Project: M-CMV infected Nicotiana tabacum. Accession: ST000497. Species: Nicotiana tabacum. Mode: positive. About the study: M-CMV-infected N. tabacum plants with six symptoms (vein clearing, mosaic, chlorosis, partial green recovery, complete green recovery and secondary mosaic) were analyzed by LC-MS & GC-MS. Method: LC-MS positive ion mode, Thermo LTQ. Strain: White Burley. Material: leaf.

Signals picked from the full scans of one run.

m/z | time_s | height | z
436.3 | 294 | 1.5e4 | -
731.7 | 294 | 3.5e4 | 1
983.8 | 294 | 1.7e4 | -
194.0 | 294 | 1.5e4 | -
377.4 | 294 | 2.7e4 | -
726.1 | 294 | 2.3e4 | -
179.3 | 294 | 2.1e4 | -
263.3 | 294 | 1.9e4 | -
581.4 | 294 | 1.9e4 | -
545.5 | 294 | 1.6e4 | -
107.0 | 294 | 1.5e4 | -
568.0 | 294 | 1.4e4 | -
869.4 | 294 | 1.3e4 | -
286.5 | 295 | 4.4e4 | -
322.3 | 295 | 3.4e4 | -
247.1 | 295 | 2.3e4 | -
906.0 | 295 | 1.6e4 | -
323.3 | 295 | 1.4e4 | -
586.6 | 295 | 1.3e4 | -
340.2 | 295 | 5.8e4 | -
321.8 | 295 | 2.7e4 | -
542.2 | 295 | 2.3e4 | -
223.1 | 296 | 5.9e4 | -
339.4 | 296 | 4.1e4 | -
308.1 | 296 | 3.4e4 | -
105.1 | 296 | 3.3e4 | -
413.4 | 296 | 2.6e4 | -
597.2 | 296 | 2.1e4 | 1
408.3 | 296 | 1.8e4 | -
453.3 | 296 | 1.4e4 | -
519.1 | 296 | 1.3e4 | -
529.5 | 296 | 5.9e4 | 1
620.1 | 296 | 2.2e4 | -
642.5 | 296 | 2.0e4 | -
857.6 | 296 | 1.7e4 | -
524.2 | 297 | 2.9e4 | -
423.5 | 297 | 2.5e4 | 1
425.4 | 297 | 1.5e4 | -
509.4 | 297 | 1.3e4 | -
470.6 | 297 | 1.3e4 | -
778.7 | 297 | 3.7e4 | -
418.3 | 297 | 3.1e4 | -
607.5 | 297 | 2.6e4 | 1
677.8 | 297 | 2.0e4 | -
682.0 | 297 | 1.8e4 | -
603.3 | 297 | 1.6e4 | -
485.4 | 297 | 1.4e4 | -
445.4 | 297 | 1.4e4 | -
676.8 | 297 | 1.4e4 | -
725.4 | 297 | 1.3e4 | -
347.6 | 297 | 7.2e4 | -
739.6 | 297 | 6.2e4 | 1
213.0 | 297 | 5.2e4 | -
372.3 | 297 | 4.7e4 | -
907.0 | 297 | 4.5e4 | -
790.4 | 297 | 4.2e4 | 1
375.3 | 297 | 3.0e4 | -
795.3 | 297 | 2.9e4 | -
555.5 | 297 | 2.4e4 | 1
733.5 | 297 | 2.3e4 | -
373.3 | 297 | 2.1e4 | -
615.6 | 297 | 1.7e4 | -
648.1 | 297 | 1.7e4 | -
762.5 | 297 | 1.6e4 | -
439.3 | 297 | 1.5e4 | -
611.3 | 297 | 1.4e4 | -
600.9 | 297 | 1.3e4 | -
386.4 | 297 | 1.3e4 | -
689.5 | 297 | 1.3e4 | -
761.4 | 297 | 1.3e4 | -
734.4 | 298 | 5.4e4 | 1
395.3 | 298 | 3.7e4 | -
506.6 | 298 | 3.5e4 | -
686.4 | 298 | 2.7e4 | -
554.5 | 298 | 2.6e4 | -
242.2 | 298 | 1.8e4 | -
589.3 | 298 | 1.8e4 | -
553.5 | 298 | 1.3e4 | -
401.4 | 298 | 5.9e4 | -
653.4 | 298 | 3.0e4 | -
368.3 | 298 | 1.9e4 | -
541.5 | 298 | 1.7e4 | -
792.5 | 298 | 1.7e4 | -
564.2 | 298 | 1.5e4 | -
765.5 | 298 | 1.5e4 | -
768.2 | 298 | 1.5e4 | -
643.5 | 298 | 1.3e4 | -
547.5 | 299 | 4.4e4 | 1
920.8 | 299 | 4.3e4 | 1
525.3 | 299 | 3.2e4 | -
396.3 | 299 | 2.1e4 | -
519.5 | 299 | 2.0e4 | -
219.2 | 299 | 1.9e4 | -
411.4 | 299 | 1.6e4 | -
887.1 | 299 | 1.5e4 | -
302.4 | 299 | 5.8e4 | -
569.6 | 299 | 2.2e4 | 1
612.3 | 299 | 1.8e4 | -
235.2 | 299 | 4.4e4 | -
569.4 | 299 | 3.5e4 | 1
300.3 | 299 | 2.5e4 | -
501.5 | 299 | 2.1e4 | -
798.8 | 299 | 1.9e4 | -
791.6 | 299 | 1.9e4 | -
887.9 | 299 | 1.8e4 | -
803.2 | 299 | 1.7e4 | -
888.9 | 299 | 1.6e4 | -
342.3 | 300 | 3.0e4 | -
617.5 | 300 | 2.2e4 | -
996.9 | 300 | 1.7e4 | -
928.4 | 300 | 1.6e4 | -
963.2 | 300 | 1.4e4 | -
622.6 | 300 | 1.3e4 | -
105.1 | 300 | 3.2e4 | -
312.2 | 300 | 3.2e4 | -
849.4 | 300 | 3.0e4 | -
903.9 | 301 | 1.9e4 | -
266.1 | 301 | 4.9e4 | -
271.3 | 301 | 4.8e4 | -
810.5 | 301 | 1.9e4 | -
651.7 | 301 | 1.8e4 | -
812.6 | 301 | 1.8e4 | -
193.1 | 301 | 1.7e4 | -
244.2 | 302 | 5.3e4 | -
815.8 | 302 | 3.6e4 | 1
188.1 | 302 | 2.7e4 | -
520.1 | 302 | 2.1e4 | -
307.3 | 302 | 2.0e4 | -
665.1 | 302 | 1.5e4 | -
251.2 | 302 | 3.4e4 | -
272.3 | 302 | 3.1e4 | -
669.6 | 302 | 2.1e4 | -
663.9 | 302 | 1.8e4 | -
931.6 | 302 | 1.5e4 | -
862.9 | 302 | 1.4e4 | -
327.4 | 303 | 5.4e4 | -
318.4 | 303 | 2.9e4 | -
314.3 | 303 | 2.2e4 | -
383.5 | 303 | 1.6e4 | -
716.1 | 303 | 1.4e4 | -
344.3 | 303 | 4.9e4 | -
335.3 | 303 | 2.8e4 | -
92.2 | 303 | 2.7e4 | -
407.3 | 303 | 2.0e4 | -
478.3 | 303 | 1.8e4 | -
621.5 | 303 | 1.6e4 | -
415.4 | 303 | 1.5e4 | -
417.4 | 303 | 1.4e4 | -
693.5 | 303 | 1.4e4 | -
638.3 | 304 | 4.3e4 | -
160.3 | 304 | 2.0e4 | -
610.3 | 304 | 1.6e4 | -
433.2 | 304 | 1.3e4 | -
257.2 | 304 | 5.1e4 | -
458.1 | 304 | 5.0e4 | 1
643.5 | 304 | 3.7e4 | 1
298.3 | 304 | 2.7e4 | -
480.4 | 304 | 2.2e4 | 1
194.2 | 304 | 1.7e4 | -
637.5 | 304 | 1.6e4 | -
411.5 | 304 | 1.5e4 | -
613.4 | 304 | 1.3e4 | -
297.2 | 305 | 4.2e4 | -
598.2 | 305 | 4.1e4 | 1
603.5 | 305 | 3.9e4 | 1
371.3 | 305 | 2.0e4 | -
366.3 | 305 | 1.6e4 | -
397.3 | 305 | 1.6e4 | -
699.6 | 305 | 1.6e4 | -
253.3 | 305 | 1.4e4 | -
708.5 | 305 | 1.4e4 | -
659.5 | 305 | 3.3e4 | 1
250.2 | 305 | 2.2e4 | -
886.8 | 306 | 3.8e4 | -
905.0 | 306 | 2.1e4 | -
908.8 | 306 | 2.0e4 | -
711.0 | 306 | 1.8e4 | -
243.3 | 306 | 1.7e4 | -
709.4 | 306 | 1.5e4 | -
774.8 | 306 | 1.5e4 | -
714.7 | 306 | 1.3e4 | -
359.4 | 306 | 6.4e4 | -
381.3 | 306 | 3.6e4 | -
905.5 | 306 | 3.0e4 | -
835.1 | 306 | 2.2e4 | -
319.4 | 306 | 2.2e4 | -
527.6 | 306 | 2.1e4 | 1
685.5 | 306 | 2.0e4 | -
320.2 | 306 | 1.9e4 | -
674.9 | 306 | 1.6e4 | -
655.5 | 306 | 1.6e4 | -
715.7 | 307 | 6.1e4 | 1
710.0 | 307 | 6.0e4 | 1
255.2 | 307 | 1.9e4 | -
402.4 | 307 | 1.8e4 | -
259.3 | 307 | 1.6e4 | -
853.7 | 307 | 1.5e4 | -
352.3 | 307 | 1.5e4 | -
901.7 | 307 | 1.4e4 | -
803.5 | 307 | 1.3e4 | -
882.2 | 307 | 1.3e4 | -
723.7 | 307 | 2.0e4 | -
939.7 | 307 | 1.4e4 | -
860.5 | 307 | 1.3e4 | -
315.1 | 307 | 6.3e4 | -
441.4 | 307 | 6.1e4 | -
358.5 | 307 | 3.8e4 | -
316.3 | 307 | 3.2e4 | -
650.3 | 307 | 3.2e4 | -
254.2 | 307 | 2.9e4 | -
940.4 | 307 | 2.8e4 | 1
744.6 | 307 | 2.1e4 | -
644.5 | 307 | 2.0e4 | -
614.4 | 307 | 2.0e4 | -
754.1 | 307 | 1.6e4 | -
855.4 | 307 | 1.6e4 | -
270.2 | 307 | 1.4e4 | -
738.9 | 307 | 1.3e4 | -
317.3 | 308 | 6.2e4 | -
331.5 | 308 | 5.3e4 | -
502.5 | 308 | 3.7e4 | -
446.2 | 308 | 3.4e4 | 1
945.8 | 308 | 3.2e4 | 1
415.3 | 308 | 3.2e4 | 1
299.3 | 308 | 2.9e4 | -
855.1 | 308 | 2.5e4 | -
705.5 | 308 | 2.4e4 | -
850.5 | 308 | 2.3e4 | -
791.3 | 308 | 2.0e4 | 1
757.4 | 308 | 1.9e4 | -
725.1 | 308 | 1.6e4 | -
715.1 | 308 | 1.6e4 | -
461.3 | 308 | 1.6e4 | -
506.4 | 308 | 1.4e4 | -
517.3 | 308 | 1.3e4 | -
751.8 | 308 | 6.7e4 | -
758.2 | 308 | 4.3e4 | -
253.2 | 308 | 3.9e4 | -
668.1 | 308 | 3.5e4 | -
231.2 | 308 | 3.5e4 | -
577.2 | 308 | 3.3e4 | -
453.3 | 308 | 2.2e4 | -
293.4 | 308 | 1.9e4 | -
430.5 | 308 | 1.9e4 | -
484.6 | 308 | 1.7e4 | -
790.1 | 308 | 1.4e4 | -
601.1 | 308 | 1.4e4 | -
483.6 | 308 | 1.4e4 | -
695.7 | 308 | 1.4e4 | -
822.9 | 308 | 1.3e4 | -
239.2 | 309 | 6.1e4 | -
217.1 | 309 | 5.2e4 | -
673.4 | 309 | 5.1e4 | 1
794.3 | 309 | 4.1e4 | 1
799.7 | 309 | 3.7e4 | 1
664.7 | 309 | 2.8e4 | -
292.3 | 309 | 1.7e4 | -
257.3 | 309 | 5.5e4 | -
613.2 | 309 | 5.4e4 | -
340.2 | 309 | 4.6e4 | -
965.8 | 309 | 2.6e4 | -
256.3 | 309 | 2.2e4 | -
907.3 | 309 | 2.1e4 | -
691.5 | 309 | 2.1e4 | 1
884.8 | 309 | 1.6e4 | -
686.5 | 309 | 1.5e4 | -
465.4 | 309 | 1.5e4 | -
617.5 | 310 | 6.2e4 | 1
966.7 | 310 | 2.9e4 | -
780.7 | 310 | 2.8e4 | -
903.5 | 310 | 2.5e4 | -
258.2 | 310 | 1.9e4 | -
714.4 | 310 | 1.9e4 | -
172.2 | 310 | 1.8e4 | -
548.2 | 310 | 1.5e4 | -
611.5 | 310 | 1.5e4 | -
713.0 | 310 | 7.1e4 | 1
443.3 | 310 | 4.6e4 | -
701.5 | 310 | 3.5e4 | -
553.6 | 310 | 3.1e4 | 1
274.5 | 310 | 2.3e4 | -
403.1 | 310 | 1.4e4 | -
297.3 | 310 | 3.4e4 | -
92.1 | 310 | 1.5e4 | -
329.4 | 311 | 3.9e4 | -
237.2 | 311 | 2.1e4 | -
802.7 | 311 | 1.7e4 | -
780.0 | 311 | 1.5e4 | -
852.6 | 311 | 1.3e4 | -
630.3 | 311 | 1.3e4 | -
404.2 | 311 | 3.5e4 | 1
699.5 | 311 | 3.3e4 | -
246.1 | 311 | 2.1e4 | -
721.6 | 311 | 2.0e4 | -
221.2 | 311 | 1.9e4 | -
635.6 | 311 | 1.8e4 | -
284.2 | 311 | 1.7e4 | -
694.0 | 311 | 1.6e4 | -
769.4 | 311 | 1.6e4 | -
722.6 | 311 | 1.6e4 | -
883.0 | 311 | 1.4e4 | -
238.2 | 312 | 4.8e4 | -
409.4 | 312 | 3.0e4 | 1
464.3 | 312 | 2.9e4 | -
229.2 | 312 | 2.9e4 | -
216.2 | 312 | 2.5e4 | -
283.5 | 312 | 2.3e4 | -
720.9 | 312 | 2.2e4 | -
469.5 | 312 | 1.9e4 | -
387.4 | 312 | 1.9e4 | -
388.4 | 312 | 1.5e4 | -
247.2 | 312 | 1.4e4 | -
310.2 | 312 | 7.2e4 | -
294.3 | 312 | 6.9e4 | -
243.4 | 312 | 6.9e4 | -
91.0 | 312 | 4.8e4 | -
529.5 | 312 | 4.1e4 | -
315.3 | 312 | 3.0e4 | -
489.5 | 312 | 2.9e4 | -
228.2 | 312 | 2.8e4 | -
681.6 | 312 | 2.8e4 | -
931.7 | 312 | 2.1e4 | 1
773.8 | 312 | 2.1e4 | -
790.4 | 312 | 1.8e4 | -
485.3 | 312 | 1.7e4 | -
755.4 | 312 | 1.6e4 | -
336.3 | 312 | 1.5e4 | -
997.6 | 312 | 1.4e4 | -
933.9 | 312 | 1.3e4 | -
370.2 | 313 | 5.1e4 | -
265.2 | 313 | 4.4e4 | -
885.7 | 313 | 4.4e4 | -
260.1 | 313 | 3.6e4 | -
407.4 | 313 | 2.9e4 | -
127.1 | 313 | 2.0e4 | -
975.7 | 313 | 1.8e4 | -
148.1 | 313 | 1.3e4 | -
368.5 | 313 | 2.3e4 | -
264.1 | 313 | 1.8e4 | -
983.5 | 313 | 1.6e4 | -
440.4 | 313 | 1.4e4 | -
344.2 | 313 | 5.0e4 | -
327.3 | 313 | 3.0e4 | -
374.3 | 313 | 2.9e4 | -
236.2 | 313 | 2.5e4 | -
862.7 | 313 | 2.3e4 | -
259.3 | 313 | 1.6e4 | -
877.8 | 313 | 1.5e4 | -
666.7 | 313 | 1.5e4 | -
738.7 | 314 | 3.9e4 | -
483.5 | 314 | 2.7e4 | -
724.3 | 314 | 2.6e4 | -
267.3 | 314 | 2.1e4 | -
262.3 | 314 | 2.1e4 | -
717.5 | 314 | 1.7e4 | -
697.8 | 314 | 1.7e4 | -
853.5 | 314 | 1.7e4 | -
372.3 | 314 | 1.5e4 | -
906.1 | 314 | 3.7e4 | 1
794.7 | 314 | 3.0e4 | -
320.2 | 314 | 3.0e4 | -
390.7 | 314 | 2.3e4 | -
363.4 | 314 | 2.0e4 | -
931.1 | 314 | 1.4e4 | -
719.4 | 314 | 1.3e4 | -
667.6 | 315 | 4.8e4 | -
768.4 | 315 | 3.9e4 | -
397.3 | 315 | 3.3e4 | 1
321.3 | 315 | 2.8e4 | -
383.2 | 315 | 2.2e4 | -
396.3 | 315 | 1.7e4 | -
612.8 | 315 | 1.5e4 | -
330.3 | 315 | 4.5e4 | -
780.4 | 315 | 2.7e4 | -
623.5 | 315 | 2.1e4 | -
878.3 | 315 | 1.3e4 | -
294.1 | 315 | 7.1e4 | -
879.8 | 315 | 6.4e4 | -
299.3 | 315 | 2.9e4 | -
261.3 | 315 | 1.5e4 | -
607.5 | 315 | 1.3e4 | -
729.5 | 316 | 4.6e4 | 1
478.3 | 316 | 3.6e4 | 1
857.7 | 316 | 2.1e4 | 1
856.7 | 316 | 2.0e4 | -
882.6 | 316 | 1.4e4 | -
766.2 | 316 | 2.2e4 | -
432.2 | 316 | 1.5e4 | -
354.4 | 317 | 3.6e4 | -
902.2 | 317 | 2.0e4 | -
771.7 | 317 | 1.5e4 | 1
359.3 | 317 | 4.4e4 | -
674.8 | 317 | 3.1e4 | -
723.7 | 317 | 2.4e4 | -
718.5 | 317 | 1.6e4 | -
903.3 | 318 | 2.8e4 | -
705.9 | 318 | 2.7e4 | -
384.2 | 318 | 2.6e4 | -
767.3 | 318 | 2.4e4 | -
389.4 | 318 | 2.2e4 | -
